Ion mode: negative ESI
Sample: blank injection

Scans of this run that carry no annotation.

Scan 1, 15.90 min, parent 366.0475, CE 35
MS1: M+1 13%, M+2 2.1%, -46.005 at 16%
[
180.0301/100.0
366.0479/93.1
295.0473/81.9
323.0421/26.5
349.0213/25.2
322.0587/24.3
205.0253/20.3
206.0096/9.9
190.0143/8.6
321.0258/6.9
246.0530/6.6
165.0190/5.2
305.0319/4.2
268.0360/4.2
]

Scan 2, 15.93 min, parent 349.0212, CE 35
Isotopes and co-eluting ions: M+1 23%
[
165.0192/100.0
349.0201/27.4
294.0155/21.2
293.0318/14.7
321.0265/10.8
266.0211/10.3
190.0143/8.9
157.0143/5.9
206.0094/5.5
]

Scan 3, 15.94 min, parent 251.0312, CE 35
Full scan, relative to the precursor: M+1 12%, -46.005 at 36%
[
180.0300/100.0
206.0094/41.9
251.0311/12.8
214.9253/12.0
153.0191/9.3
165.0191/6.3
208.0253/6.3
181.0072/4.5
]

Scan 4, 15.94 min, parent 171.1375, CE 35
[
171.1376/100.0
144.0189/16.1
127.0751/8.9
127.1113/7.0
142.9638/3.9
96.9584/3.2
153.0904/3.2
145.0137/2.5
89.0127/2.3
116.0237/2.0
145.0025/1.9
59.0123/1.9
111.0799/1.8
71.0486/1.7
125.0956/1.6
100.9862/1.3
65.9971/1.3
84.0076/1.1
127.9977/0.9
131.0105/0.9
99.0796/0.9
73.0282/0.8
128.0784/0.8
143.0693/0.8
]

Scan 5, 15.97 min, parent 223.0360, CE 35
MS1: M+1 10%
[
180.0301/100.0
153.0191/35.4
206.0094/29.3
223.0363/23.4
126.0083/8.3
168.0302/6.4
196.0252/4.0
]

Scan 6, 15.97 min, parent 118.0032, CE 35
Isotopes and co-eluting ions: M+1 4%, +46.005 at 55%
[
118.0032/100.0
65.9970/7.8
94.9914/2.8
74.0313/1.4
74.0230/1.1
59.0124/1.1
105.9125/0.7
63.9288/0.6
]

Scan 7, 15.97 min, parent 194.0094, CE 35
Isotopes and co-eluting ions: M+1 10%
[
194.0093/100.0
65.9970/94.1
102.0082/41.4
166.0145/3.9
]

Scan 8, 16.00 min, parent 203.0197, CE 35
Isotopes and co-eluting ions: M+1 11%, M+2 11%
[
176.0087/100.0
133.0028/35.9
121.0028/30.4
77.0130/22.5
148.9977/22.3
105.0078/11.6
160.0138/9.0
89.0130/8.6
132.0188/4.6
148.0134/4.4
]

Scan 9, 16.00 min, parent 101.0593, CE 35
[
101.0593/100.0
60.9917/36.1
56.9943/24.9
58.0283/2.4
99.0412/1.9
60.0075/1.6
]

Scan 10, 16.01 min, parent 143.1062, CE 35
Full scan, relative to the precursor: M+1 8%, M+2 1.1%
[
143.1061/100.0
99.0436/6.7
100.0025/4.9
99.0803/2.8
125.0596/2.2
73.0280/2.1
99.9247/2.1
83.0486/1.8
89.0128/1.3
97.0643/1.2
59.0122/1.0
71.0485/0.9
100.0750/0.9
115.0383/0.7
]

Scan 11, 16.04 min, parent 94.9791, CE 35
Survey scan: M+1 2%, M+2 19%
[
76.9686/100.0
94.9791/72.6
]

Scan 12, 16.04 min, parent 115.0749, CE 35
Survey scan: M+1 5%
[
115.0749/100.0
71.0487/24.9
59.0124/5.0
97.0280/3.2
74.0232/2.9
71.0122/2.9
98.0232/2.3
72.0439/2.2
74.9922/1.7
89.0131/1.2
87.0548/1.1
]

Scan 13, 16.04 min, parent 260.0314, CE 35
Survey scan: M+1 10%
[
190.0145/100.0
217.0256/38.5
]

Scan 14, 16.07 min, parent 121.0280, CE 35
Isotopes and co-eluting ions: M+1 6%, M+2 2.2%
[
121.0281/100.0
94.9916/27.5
65.9970/16.2
94.0283/6.4
93.0332/5.3
]

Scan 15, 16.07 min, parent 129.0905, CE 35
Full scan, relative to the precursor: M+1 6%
[
129.0906/100.0
59.0124/11.4
85.0644/11.1
88.0389/7.9
111.0436/5.7
83.0489/5.1
86.0596/3.6
85.0280/3.3
57.0330/3.1
65.9970/2.3
112.0393/2.1
73.0280/1.5
86.0233/1.5
101.0707/1.4
58.0282/1.3
111.9383/1.2
111.0559/1.2
101.9571/0.8
87.0543/0.8
]

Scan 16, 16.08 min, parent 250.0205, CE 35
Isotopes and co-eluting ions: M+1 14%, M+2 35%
[
180.0037/100.0
180.0284/19.5
109.0028/17.5
166.0529/16.0
207.0147/12.8
136.9975/9.3
93.0080/9.0
206.0094/7.8
207.0404/6.7
222.0522/6.7
136.0137/4.2
]

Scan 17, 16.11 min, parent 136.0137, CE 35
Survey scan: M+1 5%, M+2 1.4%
[
136.0137/100.0
65.9970/78.8
65.0131/35.2
109.9405/32.6
93.0080/13.7
109.0028/5.2
]

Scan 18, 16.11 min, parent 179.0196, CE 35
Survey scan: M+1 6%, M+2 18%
[
65.0130/100.0
109.0028/80.5
65.9970/53.0
136.0137/48.0
108.0188/17.1
179.0218/7.6
152.0084/4.9
93.0079/4.9
161.9931/4.5
]

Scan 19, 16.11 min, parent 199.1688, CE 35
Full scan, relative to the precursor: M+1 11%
[
199.1690/100.0
181.9982/26.8
126.0085/5.5
154.0034/5.2
172.0134/3.1
173.0092/2.9
102.0080/2.7
117.0077/2.2
155.1064/2.0
154.9579/1.9
183.0024/1.9
137.0954/1.7
172.0261/1.7
155.1422/1.5
157.0138/1.5
155.0340/1.3
131.0344/1.3
101.0131/1.2
65.9970/1.2
156.0307/1.1
183.0165/1.1
]

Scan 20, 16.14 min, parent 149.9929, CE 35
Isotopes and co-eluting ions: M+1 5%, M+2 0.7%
[
149.9927/100.0
106.0031/78.5
121.9981/13.1
97.9867/5.6
]

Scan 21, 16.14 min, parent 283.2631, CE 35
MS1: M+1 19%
[
283.2630/100.0
256.0367/5.5
229.0262/1.1
135.9436/0.9
190.0142/0.8
206.0106/0.7
265.2516/0.6
217.0234/0.5
189.2398/0.5
]

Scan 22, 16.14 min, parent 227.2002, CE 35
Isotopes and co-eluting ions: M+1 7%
[
227.2006/100.0
201.0042/5.4
140.0085/4.8
128.9387/3.5
183.0299/2.9
184.0254/2.8
102.0081/2.7
156.0305/2.4
172.0138/2.3
198.0172/2.2
97.0027/2.0
157.9981/1.8
137.9388/1.5
128.0238/1.5
157.0137/1.4
136.0141/1.4
200.0078/1.3
199.0246/1.2
90.0083/1.1
114.0080/1.0
65.9967/1.0
209.0095/0.9
101.9276/0.9
156.0191/0.9
151.9385/0.9
118.0032/0.9
89.0127/0.8
162.8825/0.8
76.8883/0.7
]

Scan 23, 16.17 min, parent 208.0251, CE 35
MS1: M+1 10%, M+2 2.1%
[
208.0251/100.0
179.0222/28.5
153.0190/18.5
180.0301/18.4
165.0192/6.1
126.0083/5.7
206.0095/3.2
181.0141/1.6
]

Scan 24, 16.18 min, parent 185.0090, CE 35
[
185.0091/100.0
65.0130/39.3
135.9435/34.0
114.0082/24.4
157.9983/19.0
102.0083/16.4
65.9970/14.6
141.0193/9.3
60.9917/7.5
141.0905/7.5
142.0036/6.3
130.0029/6.0
122.9661/5.2
140.9764/3.7
97.0643/2.5
141.1267/2.5
157.0141/2.4
109.9405/2.2
123.0799/2.0
89.0129/2.0
118.0032/1.7
]

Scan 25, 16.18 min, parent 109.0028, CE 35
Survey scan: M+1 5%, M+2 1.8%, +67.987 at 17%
[
65.9970/100.0
65.0130/61.6
109.0028/24.5
81.9919/15.2
81.0443/9.2
67.0287/5.1
]

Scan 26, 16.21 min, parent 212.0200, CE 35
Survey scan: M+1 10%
[
185.0090/100.0
212.0200/46.1
139.0160/12.4
169.0142/7.4
88.0051/6.6
114.0082/6.4
118.0032/4.2
145.0141/4.1
]

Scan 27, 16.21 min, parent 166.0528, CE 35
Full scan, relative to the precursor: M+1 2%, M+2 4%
[
166.0529/100.0
79.9558/30.9
80.9637/2.9
90.0082/1.8
68.9942/1.2
]

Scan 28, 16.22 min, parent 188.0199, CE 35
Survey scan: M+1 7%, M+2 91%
[
118.0032/100.0
161.0090/38.3
160.0138/19.5
65.0130/17.9
65.9970/14.8
117.0081/11.5
117.0190/6.8
145.0139/5.9
126.0992/5.6
90.0082/5.6
125.0956/5.4
160.0254/5.0
139.9366/4.6
]

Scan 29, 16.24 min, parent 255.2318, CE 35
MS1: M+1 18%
[
255.2319/100.0
184.0253/0.6
]

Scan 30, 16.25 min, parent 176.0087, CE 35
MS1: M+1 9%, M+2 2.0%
[
176.0087/100.0
121.0029/73.1
77.0130/44.1
148.9977/34.9
90.0082/12.4
65.9970/8.1
78.9575/6.5
149.9818/6.5
105.0079/5.8
167.9922/5.8
133.0028/5.7
121.9869/3.1
]

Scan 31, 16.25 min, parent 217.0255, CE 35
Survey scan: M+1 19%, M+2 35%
[
190.0145/100.0
217.0256/26.8
]

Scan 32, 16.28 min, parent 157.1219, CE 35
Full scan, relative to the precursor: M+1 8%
[
157.1219/100.0
102.0083/10.6
90.9698/4.8
130.0032/3.0
113.0595/2.3
113.0955/1.3
65.0130/0.6
]

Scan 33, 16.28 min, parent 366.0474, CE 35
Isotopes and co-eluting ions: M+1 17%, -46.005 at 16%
[
180.0301/100.0
366.0480/94.4
295.0474/79.2
323.0423/28.1
322.0587/26.6
349.0216/26.0
205.0255/19.1
246.0523/8.7
190.0143/8.6
206.0094/8.4
321.0263/7.1
305.0319/4.8
339.0369/4.6
165.0185/4.6
268.0368/4.0
]

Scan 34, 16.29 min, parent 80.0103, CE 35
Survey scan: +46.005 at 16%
[
61.9950/100.0
51.1679/12.5
72.7759/12.1
68.6549/11.8
56.9894/11.3
]

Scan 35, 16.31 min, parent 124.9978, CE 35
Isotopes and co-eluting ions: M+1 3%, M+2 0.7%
[
124.9978/100.0
81.0075/0.8
]

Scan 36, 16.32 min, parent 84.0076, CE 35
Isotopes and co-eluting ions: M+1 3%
[
84.0074/100.0
72.4676/30.3
53.9034/30.2
]

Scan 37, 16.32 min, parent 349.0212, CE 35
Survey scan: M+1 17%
[
165.0193/100.0
349.0203/27.4
294.0156/23.9
293.0320/12.8
266.0209/12.1
321.0263/10.5
190.0144/8.6
157.0141/6.1
206.0094/4.8
]

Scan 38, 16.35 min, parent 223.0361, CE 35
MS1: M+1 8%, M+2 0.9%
[
180.0301/100.0
153.0191/35.5
206.0094/25.9
223.0364/23.9
126.0083/8.7
168.0302/6.2
]

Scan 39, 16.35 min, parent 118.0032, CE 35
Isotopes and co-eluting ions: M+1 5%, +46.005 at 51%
[
118.0032/100.0
65.9971/7.6
94.9916/3.2
74.0313/1.4
73.0279/0.9
59.0125/0.6
74.0231/0.6
78.9572/0.6
73.9459/0.6
]

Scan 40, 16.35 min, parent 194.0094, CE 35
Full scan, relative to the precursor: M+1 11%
[
194.0093/100.0
65.9970/89.7
102.0083/39.3
166.0144/5.5
124.0025/3.7
]
